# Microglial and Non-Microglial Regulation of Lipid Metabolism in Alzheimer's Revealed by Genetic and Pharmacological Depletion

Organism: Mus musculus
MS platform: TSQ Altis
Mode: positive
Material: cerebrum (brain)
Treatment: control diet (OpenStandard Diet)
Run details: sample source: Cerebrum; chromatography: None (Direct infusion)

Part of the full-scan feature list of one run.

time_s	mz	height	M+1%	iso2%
10	591.0	4.2e4	-	-
10	587.4	3.7e4	-	-
10	216.1	3.6e4	-	-
10	586.7	2.0e4	-	-
11	441.2	6.5e5	-	-
11	317.1	2.6e5	-	-
11	323.1	1.7e5	-	-
11	440.3	1.4e5	-	-
11	266.1	1.4e5	-	-
11	322.1	1.3e5	-	-
11	318.1	1.1e5	-	-
11	529.2	8.6e4	-	-
11	590.0	6.4e4	-	-
11	190.0	3.8e4	-	-
12	164.0	5.0e5	-	-
12	165.0	2.3e5	-	-
12	498.2	1.4e5	-	-
12	345.1	1.2e5	-	-
12	291.1	1.2e5	-	-
12	326.2	7.8e4	-	-
12	400.6	7.4e4	-	-
12	582.2	7.2e4	-	-
12	556.4	4.2e4	-	-
12	260.4	3.9e4	-	-
12	412.3	3.8e4	-	-
12	457.7	1.5e4	-	-
13	353.1	5.7e5	-	-
13	524.3	4.2e5	36	-
13	437.1	2.4e5	20	-
13	300.1	1.2e5	-	-
13	436.3	1.0e5	-	-
13	391.8	7.3e4	-	-
13	482.4	5.5e4	-	-
13	168.2	2.9e4	-	-
13	540.7	1.8e4	-	-
14	283.1	3.9e5	-	-
14	281.1	2.7e5	-	-
14	595.3	1.0e5	44	-
14	439.2	8.9e4	-	-
14	389.1	7.8e4	-	-
